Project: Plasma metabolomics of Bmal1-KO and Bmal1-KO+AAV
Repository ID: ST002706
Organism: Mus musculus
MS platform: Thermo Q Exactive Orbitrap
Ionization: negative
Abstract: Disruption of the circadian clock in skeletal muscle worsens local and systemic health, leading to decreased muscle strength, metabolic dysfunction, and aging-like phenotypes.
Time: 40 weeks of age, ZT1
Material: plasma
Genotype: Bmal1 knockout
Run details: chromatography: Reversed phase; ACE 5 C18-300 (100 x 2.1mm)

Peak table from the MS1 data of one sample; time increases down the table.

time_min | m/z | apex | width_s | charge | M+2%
2.73 | 158.046 | 1.2e5 | 8 | 1 | 9
2.74 | 159.041 | 1.9e5 | 4 | 1 | -
2.80 | 164.058 | 3.3e5 | 5 | 1 | -
2.80 | 286.140 | 1.5e5 | 7 | 1 | -
2.81 | 255.989 | 3.3e5 | 4 | 1 | 4
2.81 | 300.015 | 1.8e5 | 5 | - | -
2.81 | 323.977 | 9.9e4 | 4 | 1 | -
2.81 | 171.041 | 2.5e5 | 5 | - | -
2.81 | 186.994 | 1.0e5 | 5 | - | -
2.86 | 158.925 | 2.9e5 | 6 | - | -
2.89 | 292.140 | 4.6e5 | 6 | 1 | 2
2.89 | 202.108 | 1.9e5 | 5 | 1 | -
2.90 | 201.038 | 2.0e5 | 10 | - | -
2.91 | 157.012 | 5.7e5 | 53 | - | -
2.93 | 137.035 | 2.9e5 | 4 | - | -
2.94 | 222.044 | 2.9e5 | 5 | 1 | 6
2.94 | 194.049 | 2.1e5 | 5 | 1 | 5
2.97 | 147.066 | 2.9e5 | 5 | - | -
2.98 | 224.953 | 1.1e5 | 6 | 1 | 9
2.99 | 96.969 | 1.4e5 | 25 | - | -
3.02 | 219.081 | 1.3e5 | 5 | 1 | -
3.04 | 358.059 | 1.4e5 | 6 | - | -
3.04 | 200.056 | 3.2e5 | 5 | 1 | -
3.04 | 90.027 | 2.0e5 | 3 | - | -
3.04 | 347.109 | 2.0e5 | 7 | - | -
3.05 | 111.020 | 8.2e5 | 5 | 1 | -
3.05 | 333.057 | 4.5e5 | 4 | 1 | -
3.05 | 306.057 | 2.6e5 | 4 | 1 | -
3.05 | 319.077 | 1.4e5 | 5 | - | -
3.05 | 331.078 | 2.0e5 | 5 | - | -
3.05 | 110.024 | 1.5e5 | 5 | - | -
3.05 | 146.961 | 1.0e5 | 49 | - | -
3.05 | 379.037 | 6.9e5 | 5 | 1 | 4
3.05 | 342.986 | 1.7e5 | 5 | - | -
3.05 | 275.052 | 1.4e5 | 4 | - | -
3.05 | 327.023 | 1.4e5 | 4 | 1 | -
3.05 | 431.141 | 1.1e5 | 6 | 1 | -
3.05 | 369.007 | 1.1e5 | 5 | 1 | 33
3.05 | 487.131 | 1.0e5 | 2 | 1 | -
3.06 | 167.046 | 2.3e5 | 4 | 1 | -
3.06 | 411.115 | 1.9e5 | 4 | 1 | -
3.07 | 359.109 | 4.5e5 | 4 | 1 | -
3.09 | 320.092 | 1.4e5 | 5 | - | -
3.13 | 204.124 | 2.2e5 | 6 | 1 | -
3.14 | 90.027 | 1.9e5 | 30 | - | -
3.14 | 353.048 | 3.1e5 | 5 | 1 | 3
3.15 | 286.140 | 2.9e5 | 6 | - | -
3.18 | 202.108 | 2.8e5 | 6 | 1 | -
3.19 | 292.140 | 6.3e5 | 6 | 1 | 2
3.19 | 360.128 | 1.1e5 | 6 | 1 | -
3.21 | 189.088 | 2.6e5 | 5 | 1 | -
3.21 | 138.019 | 5.1e5 | 5 | 1 | -
3.21 | 162.982 | 1.2e5 | 9 | - | -
3.22 | 229.032 | 1.4e5 | 5 | 1 | -
3.22 | 206.007 | 1.2e5 | 4 | 1 | -
3.23 | 227.053 | 1.8e5 | 11 | 1 | -
3.23 | 251.015 | 1.2e5 | 10 | 1 | -
3.24 | 183.027 | 6.6e5 | 11 | - | -
3.24 | 167.035 | 5.1e5 | 5 | 1 | -
3.24 | 186.040 | 2.6e5 | 5 | 1 | -
3.31 | 238.094 | 1.4e5 | 5 | 1 | -
3.32 | 194.068 | 1.2e5 | 4 | 1 | -
3.33 | 117.019 | 3.3e5 | 1 | 1 | -
3.33 | 185.056 | 1.1e5 | 1 | - | -
3.34 | 147.066 | 2.9e5 | 5 | 1 | -
3.37 | 129.019 | 2.4e5 | 6 | 1 | -
3.37 | 257.089 | 1.7e5 | 4 | 1 | -
3.39 | 257.041 | 1.1e5 | 6 | 1 | -
3.39 | 190.928 | 2.7e5 | 49 | - | -
3.40 | 180.052 | 1.3e5 | 5 | 1 | -
3.40 | 242.943 | 1.1e5 | 48 | - | -
3.41 | 172.061 | 1.3e5 | 5 | 1 | -
3.41 | 248.960 | 1.2e5 | 28 | - | -
3.44 | 174.077 | 2.2e5 | 5 | 1 | -
3.44 | 265.092 | 1.9e5 | 5 | 1 | 3
3.45 | 207.931 | 1.2e5 | 49 | - | -
3.49 | 180.973 | 2.2e5 | 28 | - | -
3.50 | 236.079 | 1.4e5 | 6 | 1 | -
3.51 | 201.038 | 3.1e5 | 2 | 1 | -
3.51 | 224.999 | 1.2e5 | 24 | - | -
3.52 | 292.080 | 1.8e5 | 2 | 1 | -
3.52 | 174.002 | 1.5e5 | 3 | - | -
3.52 | 125.035 | 1.5e5 | 5 | 1 | -
3.53 | 197.031 | 7.2e5 | 7 | 1 | -
3.53 | 167.021 | 6.7e5 | 7 | 1 | -
3.54 | 96.969 | 1.5e5 | 29 | - | -
3.54 | 359.098 | 5.4e5 | 6 | - | -
3.54 | 340.067 | 4.0e5 | 9 | - | -
3.55 | 254.074 | 3.1e5 | 8 | - | -
3.55 | 199.025 | 3.0e5 | 3 | - | -
3.55 | 342.119 | 3.3e5 | 4 | 1 | -
3.55 | 310.024 | 2.8e5 | 8 | - | -
3.55 | 245.114 | 2.4e5 | 4 | 1 | -
3.55 | 110.970 | 1.7e5 | 15 | - | -
3.55 | 294.047 | 1.1e5 | 8 | - | -
3.56 | 179.021 | 4.4e5 | 4 | - | -
3.56 | 117.019 | 2.6e5 | 6 | - | -
3.56 | 325.996 | 1.5e5 | 8 | - | -
3.57 | 196.061 | 4.3e5 | 4 | - | -
3.57 | 292.140 | 4.0e5 | 6 | - | -
3.57 | 586.177 | 3.1e5 | 5 | 1 | -
3.57 | 405.102 | 3.0e5 | 6 | 1 | -
3.57 | 237.091 | 5.9e5 | 4 | 1 | 4
3.57 | 150.056 | 2.8e5 | 5 | - | -
3.57 | 212.056 | 2.7e5 | 5 | 1 | -
3.57 | 451.110 | 1.8e5 | 6 | 1 | -
3.57 | 206.049 | 1.6e5 | 4 | - | -
3.57 | 445.093 | 1.4e5 | 5 | 1 | -
3.57 | 367.160 | 1.3e5 | 4 | 1 | -
3.57 | 119.050 | 1.1e5 | 5 | - | -
3.57 | 361.140 | 7.4e5 | 4 | 1 | 4
3.57 | 162.023 | 3.9e5 | 4 | 1 | 6
3.57 | 163.040 | 2.4e5 | 5 | 1 | -
3.57 | 226.072 | 2.1e5 | 5 | 1 | -
3.57 | 240.022 | 2.0e5 | 7 | - | -
3.57 | 204.981 | 1.7e5 | 4 | - | -
3.57 | 242.067 | 1.3e5 | 5 | - | -
3.57 | 216.043 | 1.2e5 | 4 | 1 | -
3.58 | 399.096 | 5.3e5 | 5 | 1 | 9
3.58 | 202.108 | 1.7e5 | 6 | - | -
3.58 | 220.939 | 1.6e5 | 12 | - | -
3.58 | 202.048 | 1.3e5 | 8 | - | -
3.59 | 200.965 | 3.2e5 | 14 | - | -
3.59 | 238.025 | 6.5e5 | 7 | - | -
3.59 | 172.061 | 3.9e5 | 5 | 1 | -
3.59 | 90.027 | 1.7e5 | 3 | - | -
3.59 | 96.969 | 1.4e5 | 1 | - | -
3.60 | 292.085 | 1.1e5 | 4 | - | -
3.62 | 147.066 | 9.2e5 | 4 | 1 | -
3.62 | 265.044 | 2.8e5 | 8 | - | -
3.63 | 316.041 | 3.6e5 | 11 | 1 | -
3.64 | 145.050 | 8.4e5 | 5 | 1 | -
3.64 | 102.019 | 1.8e5 | 5 | 1 | -
3.64 | 238.986 | 2.3e5 | 3 | 1 | 5
3.66 | 292.080 | 1.9e5 | 3 | 1 | -
3.66 | 213.038 | 1.0e5 | 4 | 1 | -
3.67 | 174.002 | 1.4e5 | 11 | - | -
3.67 | 224.999 | 1.2e5 | 14 | - | -
3.68 | 201.038 | 3.0e5 | 4 | 1 | -
3.74 | 253.083 | 2.9e5 | 5 | 1 | -
3.75 | 144.066 | 2.0e5 | 7 | 1 | -
3.83 | 129.019 | 2.8e5 | 7 | 1 | -
3.83 | 160.061 | 1.9e5 | 5 | - | -
3.85 | 147.066 | 1.6e5 | 11 | - | -
3.88 | 283.093 | 3.6e5 | 6 | 1 | 2
3.88 | 326.110 | 2.1e5 | 6 | 1 | 3
3.91 | 204.981 | 1.9e5 | 6 | - | -
3.92 | 115.040 | 3.2e5 | 7 | - | -
3.94 | 197.056 | 1.2e5 | 10 | - | -
3.95 | 188.986 | 2.8e5 | 7 | - | -
4.03 | 279.995 | 6.8e5 | 6 | 1 | 8
4.03 | 117.056 | 2.0e5 | 6 | 1 | -
4.04 | 396.093 | 1.3e5 | 6 | 1 | 5
4.04 | 219.077 | 1.9e5 | 6 | 1 | -
4.06 | 213.038 | 3.5e5 | 7 | - | -
4.10 | 144.066 | 2.7e5 | 6 | - | -
4.11 | 142.051 | 5.6e5 | 6 | 1 | -
4.17 | 96.969 | 1.5e5 | 200 | - | -
4.18 | 143.035 | 1.1e5 | 7 | 1 | -
4.19 | 202.119 | 1.7e5 | 6 | - | -
4.20 | 355.125 | 2.1e5 | 7 | 1 | -
4.29 | 396.093 | 1.3e5 | 6 | 1 | -
4.37 | 229.069 | 1.2e5 | 6 | 1 | -
4.38 | 185.043 | 5.7e5 | 6 | - | -
4.38 | 115.040 | 3.3e5 | 11 | 1 | -
4.38 | 343.994 | 1.8e5 | 1 | 1 | -
4.38 | 215.032 | 1.4e5 | 1 | - | -
4.38 | 142.051 | 1.3e5 | 6 | 1 | -
4.41 | 260.023 | 4.6e5 | 6 | 1 | 5
4.49 | 266.089 | 1.4e5 | 6 | 1 | -
4.51 | 190.928 | 3.0e5 | 160 | - | -
4.51 | 343.994 | 1.5e5 | 1 | 1 | -
4.51 | 215.032 | 1.2e5 | 1 | - | -
4.58 | 146.938 | 2.9e5 | 161 | 1 | -
4.59 | 202.025 | 1.9e5 | 7 | - | -
4.59 | 311.122 | 2.6e5 | 5 | 1 | 2
4.59 | 280.041 | 2.2e5 | 7 | 1 | -
4.59 | 274.024 | 1.0e5 | 7 | - | -
4.60 | 229.044 | 1.1e5 | 6 | - | -
4.60 | 74.024 | 1.7e5 | 4 | - | -
4.60 | 180.066 | 1.7e5 | 1 | 1 | -
4.61 | 213.057 | 1.5e5 | 8 | - | -
4.64 | 256.080 | 3.5e5 | 8 | 1 | -
4.66 | 238.021 | 2.4e5 | 6 | 1 | 10
4.69 | 157.012 | 8.5e5 | 32 | - | -
4.69 | 188.093 | 3.6e5 | 11 | 1 | -
4.69 | 201.038 | 3.2e5 | 11 | - | -
4.69 | 248.114 | 2.5e5 | 11 | - | -
4.69 | 204.124 | 1.5e5 | 11 | 1 | -
4.69 | 316.101 | 2.3e5 | 11 | - | -
4.70 | 382.098 | 1.1e5 | 10 | - | -
4.71 | 144.103 | 3.7e5 | 11 | - | -
4.72 | 127.001 | 1.8e5 | 12 | - | -
4.73 | 178.978 | 3.9e5 | 162 | - | -
4.79 | 317.098 | 7.0e5 | 8 | 1 | 3
4.79 | 228.071 | 4.2e5 | 7 | 1 | -
4.79 | 210.038 | 2.7e5 | 6 | 1 | 2
4.80 | 111.020 | 1.5e5 | 8 | - | -
4.81 | 341.060 | 1.5e5 | 7 | 1 | -
4.82 | 263.044 | 5.7e5 | 7 | 1 | 31
4.83 | 207.931 | 1.3e5 | 160 | - | -
4.90 | 205.071 | 1.0e5 | 6 | 1 | -
4.91 | 211.072 | 1.2e5 | 7 | - | -
4.95 | 198.936 | 1.6e5 | 163 | - | -
4.96 | 150.983 | 1.1e5 | 160 | - | -
5.04 | 221.004 | 1.6e5 | 6 | - | -
5.04 | 199.022 | 3.4e5 | 6 | 1 | -
5.04 | 87.045 | 1.9e5 | 6 | 1 | -
5.05 | 153.017 | 1.6e5 | 6 | 1 | -
5.06 | 197.049 | 1.3e5 | 9 | - | -
5.06 | 174.002 | 1.1e5 | 18 | - | -
5.25 | 202.033 | 1.3e5 | 7 | - | -
5.26 | 175.014 | 1.0e5 | 7 | 1 | 34
5.27 | 253.030 | 1.3e5 | 7 | 1 | -
5.27 | 257.100 | 2.7e5 | 5 | 1 | -
5.28 | 229.069 | 1.9e5 | 7 | - | -
5.29 | 90.027 | 1.2e5 | 16 | - | -
5.44 | 158.978 | 3.6e5 | 161 | - | -
5.67 | 185.043 | 4.1e5 | 7 | - | -
5.76 | 245.064 | 2.3e5 | 6 | 1 | -
5.77 | 235.082 | 4.0e5 | 6 | - | -
5.86 | 202.072 | 1.1e5 | 5 | 1 | -
5.87 | 138.056 | 1.4e5 | 5 | 1 | -
5.89 | 242.943 | 1.3e5 | 159 | - | -
5.92 | 200.056 | 1.0e5 | 5 | - | -
5.96 | 185.043 | 7.5e5 | 8 | 1 | 1
5.96 | 286.093 | 2.3e5 | 3 | 1 | -
5.97 | 232.028 | 1.3e5 | 3 | 1 | 5
5.97 | 145.050 | 1.2e5 | 8 | - | -
5.99 | 218.997 | 3.5e5 | 5 | 1 | -
6.00 | 273.145 | 1.6e5 | 3 | 1 | -
6.02 | 188.093 | 6.7e5 | 3 | 1 | -
6.03 | 199.025 | 1.6e5 | 4 | - | -
6.03 | 87.045 | 1.4e5 | 4 | 1 | -
6.04 | 267.095 | 1.9e5 | 3 | 1 | -
6.05 | 253.083 | 3.7e5 | 3 | 1 | -
6.05 | 335.061 | 1.4e5 | 3 | 1 | -
6.06 | 268.049 | 1.7e5 | 3 | 1 | -
6.06 | 215.010 | 1.5e5 | 1 | 1 | -
6.08 | 180.973 | 2.7e5 | 159 | - | -
6.10 | 204.981 | 6.0e5 | 7 | 1 | -
6.10 | 129.019 | 2.2e5 | 4 | 1 | -
6.11 | 197.056 | 4.1e5 | 3 | 1 | 2
6.11 | 392.060 | 3.0e5 | 3 | 1 | 4
6.11 | 248.005 | 1.9e5 | 4 | 1 | 8
6.13 | 248.960 | 1.6e5 | 157 | - | -
6.16 | 147.066 | 2.1e5 | 3 | 1 | -
6.16 | 173.082 | 9.9e4 | 3 | 1 | -
6.16 | 358.077 | 1.3e5 | 3 | 1 | -
6.17 | 257.079 | 2.9e5 | 3 | 1 | -
6.17 | 303.083 | 1.6e5 | 3 | 1 | -
6.17 | 208.065 | 1.3e5 | 3 | - | -
6.18 | 375.140 | 2.2e5 | 2 | 1 | -
6.18 | 351.119 | 1.4e5 | 3 | 1 | -
6.19 | 71.049 | 1.8e5 | 4 | 1 | -
6.19 | 276.110 | 9.9e4 | 2 | 1 | -
6.19 | 253.030 | 4.3e5 | 5 | 1 | 1
6.19 | 218.997 | 1.6e5 | 4 | 1 | -
6.19 | 247.013 | 1.6e5 | 4 | 1 | -
6.19 | 351.056 | 1.1e5 | 2 | 1 | -
6.19 | 202.033 | 2.2e5 | 5 | 1 | -
6.20 | 87.045 | 6.9e5 | 4 | 1 | -
6.20 | 229.069 | 3.9e5 | 6 | 1 | -
6.20 | 175.014 | 2.7e5 | 5 | - | -
6.22 | 328.045 | 9.2e5 | 2 | 1 | 2
6.23 | 128.035 | 6.9e5 | 3 | 1 | -
6.23 | 244.026 | 2.8e5 | 3 | 1 | 4
6.23 | 326.051 | 3.6e5 | 3 | 1 | -
6.23 | 188.093 | 3.3e5 | 3 | 1 | -
6.26 | 199.022 | 1.8e5 | 7 | 1 | -
6.29 | 257.078 | 4.0e5 | 3 | 1 | -
6.29 | 303.083 | 1.3e5 | 3 | 1 | 19
6.29 | 249.049 | 2.0e5 | 6 | - | -
6.29 | 422.156 | 1.7e5 | 2 | 1 | -
6.29 | 218.013 | 1.7e5 | 3 | 1 | -
6.29 | 132.868 | 1.7e5 | 1 | - | -
6.29 | 310.002 | 1.6e5 | 6 | - | -
6.29 | 134.865 | 1.4e5 | 24 | - | -
6.29 | 100.004 | 2.5e5 | 67 | - | -
6.29 | 72.992 | 1.5e5 | 31 | - | -
6.30 | 277.086 | 6.7e5 | 3 | 1 | 5
6.30 | 181.036 | 1.4e5 | 3 | - | -
6.30 | 299.068 | 1.3e5 | 3 | - | -
6.30 | 113.024 | 2.4e5 | 7 | 1 | -
6.30 | 201.033 | 2.3e5 | 5 | - | -
6.30 | 75.008 | 2.1e5 | 349 | - | -
6.30 | 162.023 | 1.7e5 | 3 | - | -
6.31 | 215.103 | 1.5e5 | 3 | - | -
6.31 | 570.212 | 1.1e5 | 4 | - | -
6.31 | 300.046 | 8.0e5 | 6 | - | -
6.31 | 238.079 | 7.0e5 | 4 | - | -
6.31 | 565.196 | 2.1e5 | 4 | 1 | -
6.31 | 127.040 | 1.9e5 | 3 | - | -
6.31 | 368.033 | 1.7e5 | 6 | - | -
6.31 | 464.203 | 1.6e5 | 2 | 1 | -
6.31 | 162.056 | 1.5e5 | 4 | - | -
6.31 | 294.029 | 4.9e5 | 5 | 1 | -
6.31 | 180.066 | 4.6e5 | 3 | 1 | -
6.31 | 689.286 | 3.0e5 | 3 | 1 | 9
6.31 | 214.072 | 2.5e5 | 3 | 1 | -
6.31 | 345.129 | 2.0e5 | 3 | 1 | -
6.31 | 196.061 | 1.9e5 | 3 | - | -
6.31 | 119.035 | 1.0e5 | 5 | - | -
6.32 | 117.019 | 4.4e5 | 4 | 1 | -
6.32 | 247.075 | 4.1e5 | 2 | 1 | -
6.32 | 169.088 | 3.2e5 | 3 | - | -
6.32 | 248.033 | 2.8e5 | 5 | - | -
6.32 | 260.059 | 1.7e5 | 4 | 1 | -
6.32 | 429.074 | 1.7e5 | 4 | 1 | -
6.32 | 90.027 | 1.5e5 | 51 | - | -
6.32 | 224.027 | 1.3e5 | 5 | - | -
6.32 | 685.271 | 1.2e5 | 4 | 1 | -
6.32 | 153.065 | 1.0e5 | 3 | - | -
6.32 | 419.120 | 4.9e5 | 4 | 1 | 6
6.32 | 712.219 | 3.4e5 | 3 | 1 | -
6.32 | 445.119 | 3.1e5 | 5 | 1 | -
6.32 | 413.102 | 2.5e5 | 3 | 1 | -
6.32 | 357.152 | 2.3e5 | 4 | 1 | -
6.32 | 329.150 | 2.1e5 | 2 | 1 | -
6.32 | 210.077 | 1.7e5 | 4 | - | -
6.32 | 487.107 | 1.4e5 | 5 | - | -
6.32 | 130.014 | 1.0e5 | 53 | - | -
6.32 | 88.004 | 1.7e5 | 94 | - | -
6.32 | 72.008 | 1.2e5 | 2 | - | -
6.32 | 164.288 | 1.2e5 | 3 | - | -
6.33 | 564.192 | 6.1e5 | 4 | - | -
6.33 | 684.269 | 4.9e5 | 4 | - | -
6.33 | 344.134 | 3.4e5 | 4 | - | -
6.33 | 262.002 | 3.2e5 | 4 | - | -
6.33 | 278.051 | 1.6e5 | 6 | - | -
6.33 | 220.065 | 1.4e5 | 2 | - | -
6.33 | 397.125 | 1.4e5 | 4 | 1 | -
6.33 | 236.092 | 1.3e5 | 3 | - | -
6.33 | 163.850 | 1.4e5 | 3 | - | -
6.33 | 220.976 | 1.3e5 | 3 | - | -
6.33 | 222.030 | 4.0e5 | 6 | 1 | -
6.33 | 159.066 | 1.3e5 | 6 | - | -
6.33 | 301.049 | 1.0e5 | 6 | 1 | -
6.34 | 84.009 | 1.7e5 | 59 | - | -
6.34 | 232.118 | 1.1e5 | 2 | - | -
6.35 | 265.119 | 6.3e5 | 2 | 1 | -
6.35 | 202.072 | 1.4e5 | 3 | - | -
6.35 | 173.045 | 1.1e5 | 6 | - | -
6.36 | 187.061 | 2.4e5 | 2 | 1 | -
6.36 | 434.156 | 7.4e5 | 2 | 1 | 4
6.36 | 269.077 | 5.2e5 | 2 | 1 | -
6.36 | 137.035 | 5.1e5 | 2 | 1 | -
6.36 | 305.054 | 3.3e5 | 2 | 1 | 33
6.37 | 383.070 | 2.6e5 | 2 | 1 | -
6.37 | 344.040 | 2.0e5 | 2 | 1 | -
6.38 | 466.171 | 2.3e5 | 2 | 1 | 6
6.38 | 359.109 | 1.8e5 | 2 | 1 | -
6.38 | 276.085 | 1.2e5 | 6 | - | -
6.39 | 337.069 | 2.8e5 | 3 | 1 | 31
6.39 | 236.056 | 1.3e5 | 3 | 1 | -
6.39 | 161.082 | 1.2e5 | 3 | 1 | -
6.39 | 301.092 | 1.2e5 | 3 | 1 | -
6.40 | 186.077 | 3.2e5 | 3 | 1 | -
6.40 | 391.124 | 2.1e5 | 3 | 1 | -
6.40 | 415.085 | 1.1e5 | 3 | 1 | -
6.40 | 218.013 | 1.4e5 | 3 | - | -
6.41 | 141.019 | 1.3e5 | 3 | 1 | -
6.41 | 229.046 | 2.1e5 | 3 | 1 | -
6.42 | 362.085 | 3.3e5 | 3 | 1 | -
6.42 | 408.091 | 2.1e5 | 3 | 1 | -
6.43 | 236.092 | 1.8e5 | 4 | 1 | -
6.43 | 326.124 | 5.7e5 | 4 | 1 | 3
6.43 | 210.077 | 2.2e5 | 3 | 1 | -
6.44 | 157.012 | 4.9e5 | 19 | - | -
6.44 | 90.027 | 1.3e5 | 31 | - | -
6.44 | 394.111 | 1.0e5 | 5 | - | -
6.48 | 288.052 | 1.5e5 | 3 | 1 | -
6.48 | 154.998 | 1.3e5 | 3 | 1 | -
6.48 | 198.936 | 1.1e5 | 84 | - | -
6.49 | 303.083 | 1.8e5 | 2 | 1 | -
6.49 | 293.054 | 1.1e5 | 3 | - | -
6.49 | 257.078 | 6.5e5 | 2 | 1 | 3
6.49 | 285.061 | 3.0e5 | 3 | 1 | 3
6.50 | 116.071 | 1.2e5 | 3 | 1 | -
6.50 | 159.066 | 1.0e5 | 4 | 1 | -
6.50 | 159.077 | 1.0e5 | 3 | - | -
6.51 | 315.072 | 5.9e5 | 3 | 1 | 3
6.51 | 301.056 | 1.2e5 | 2 | 1 | -
6.52 | 374.077 | 1.5e5 | 2 | 1 | -
6.52 | 175.061 | 1.2e5 | 3 | 1 | -
6.52 | 156.066 | 1.1e5 | 3 | 1 | -
6.53 | 267.073 | 3.4e5 | 2 | 1 | -
6.53 | 188.093 | 2.7e5 | 3 | 1 | -
6.55 | 201.038 | 1.3e5 | 7 | 1 | -
6.56 | 275.065 | 4.7e5 | 3 | 1 | -
6.56 | 224.999 | 1.2e5 | 14 | 1 | -
6.57 | 213.124 | 2.1e5 | 5 | 1 | -
6.58 | 229.119 | 3.9e5 | 3 | 1 | -
6.59 | 239.078 | 4.0e5 | 3 | 1 | -
6.59 | 172.040 | 2.4e5 | 4 | - | -
6.59 | 226.070 | 1.4e5 | 3 | - | -
6.59 | 353.071 | 1.0e5 | 2 | 1 | -
6.59 | 275.054 | 1.1e5 | 2 | 1 | 43
6.60 | 159.066 | 1.9e5 | 3 | 1 | -
6.61 | 187.061 | 1.6e5 | 3 | 1 | -
